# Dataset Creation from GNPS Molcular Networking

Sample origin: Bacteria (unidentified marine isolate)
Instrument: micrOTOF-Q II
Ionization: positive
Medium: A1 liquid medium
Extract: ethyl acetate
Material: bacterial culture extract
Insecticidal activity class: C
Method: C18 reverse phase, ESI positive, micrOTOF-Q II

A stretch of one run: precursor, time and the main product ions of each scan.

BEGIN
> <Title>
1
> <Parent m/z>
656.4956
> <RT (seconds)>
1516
Ion m/z	Height
656.4905	1.00
343.1306	0.72
639.4581	0.25
321.1478	0.23
359.1050	0.17
640.4699	0.15
641.4688	0.12
331.2493	0.09
319.2313	0.08
412.3216	0.08
385.1595	0.07
362.1818	0.07
270.0277	0.07
285.1769	0.07
END

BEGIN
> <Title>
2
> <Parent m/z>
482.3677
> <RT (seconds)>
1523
Ion m/z	Height
319.2271	1.00
411.3258	0.34
95.0816	0.29
465.3482	0.26
429.3291	0.26
371.3093	0.17
283.1704	0.14
466.3519	0.13
227.1969	0.12
109.1042	0.12
359.2709	0.11
320.2335	0.11
370.2733	0.10
317.2048	0.08
END

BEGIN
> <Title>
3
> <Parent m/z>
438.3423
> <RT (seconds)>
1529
Ion m/z	Height
109.1015	1.00
421.3281	0.73
324.0881	0.70
95.0760	0.56
145.1036	0.38
419.3135	0.37
271.2221	0.32
107.0789	0.31
105.0682	0.28
126.0296	0.28
436.2848	0.27
372.2913	0.26
133.0776	0.24
420.2577	0.24
END

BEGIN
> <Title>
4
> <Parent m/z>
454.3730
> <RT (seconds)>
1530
Ion m/z	Height
437.3446	1.00
283.1785	0.62
438.3513	0.30
319.2193	0.20
287.2586	0.17
393.3160	0.14
284.1762	0.11
133.0899	0.10
341.2126	0.09
349.2956	0.09
320.2325	0.07
130.0389	0.06
285.1974	0.05
89.0631	0.05
END

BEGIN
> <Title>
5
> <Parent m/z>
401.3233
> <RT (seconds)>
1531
Ion m/z	Height
399.2750	1.00
295.2249	0.73
277.2208	0.34
365.3039	0.24
296.2280	0.10
278.2107	0.09
105.0768	0.09
366.2992	0.08
107.0893	0.07
121.0950	0.06
288.0804	0.06
300.1768	0.05
113.1145	0.05
319.2302	0.05
END

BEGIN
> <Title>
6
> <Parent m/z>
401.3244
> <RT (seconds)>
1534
Ion m/z	Height
295.2222	1.00
277.2146	0.66
399.2703	0.64
365.3101	0.25
296.2307	0.22
278.2413	0.16
107.0791	0.15
95.0828	0.13
343.1279	0.11
121.0975	0.10
366.3013	0.09
117.1039	0.09
297.2309	0.08
105.0616	0.08
END

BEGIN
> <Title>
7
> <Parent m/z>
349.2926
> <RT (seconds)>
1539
Ion m/z	Height
105.0646	1.00
109.1008	0.67
91.0503	0.62
324.3458	0.61
116.0510	0.58
347.2127	0.58
347.3404	0.54
333.1943	0.51
122.0560	0.44
259.2062	0.43
299.2460	0.42
316.1857	0.41
331.2452	0.41
281.2452	0.39
END

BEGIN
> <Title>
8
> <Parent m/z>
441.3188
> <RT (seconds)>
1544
Ion m/z	Height
103.0478	1.00
439.2625	0.98
105.0678	0.79
324.0901	0.62
366.1255	0.51
122.0907	0.49
290.1594	0.45
343.2412	0.44
271.2417	0.42
293.2290	0.42
397.2984	0.42
111.0756	0.41
439.4810	0.41
309.1804	0.39
END

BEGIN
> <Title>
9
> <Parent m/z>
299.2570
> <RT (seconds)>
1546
Ion m/z	Height
297.2310	1.00
98.0038	0.49
297.0822	0.48
125.1221	0.42
269.1212	0.38
100.0675	0.33
279.9695	0.20
45.9952	0.16
97.0984	0.15
END

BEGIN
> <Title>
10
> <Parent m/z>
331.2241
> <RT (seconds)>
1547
Ion m/z	Height
331.2222	1.00
308.9038	0.14
329.2625	0.13
112.0818	0.12
148.1085	0.11
107.0526	0.10
121.0812	0.09
267.2577	0.09
105.0681	0.08
329.1212	0.07
106.0697	0.06
141.0990	0.03
318.0954	0.03
113.0971	0.02
END

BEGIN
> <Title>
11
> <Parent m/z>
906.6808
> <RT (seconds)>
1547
Ion m/z	Height
891.6290	1.00
653.6719	0.98
773.5845	0.85
539.2449	0.80
431.0806	0.76
397.8541	0.74
499.2924	0.74
453.2497	0.70
423.2909	0.67
531.3707	0.67
133.0890	0.65
140.0664	0.65
349.1908	0.65
509.2863	0.65
END

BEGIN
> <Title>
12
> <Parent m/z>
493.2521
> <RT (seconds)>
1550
Ion m/z	Height
130.0407	1.00
299.2614	0.34
331.2220	0.29
301.1467	0.18
101.0047	0.11
105.0720	0.08
473.3056	0.07
273.9804	0.06
359.0966	0.06
313.2601	0.06
473.1919	0.06
490.4248	0.06
309.1193	0.06
283.2108	0.05
END
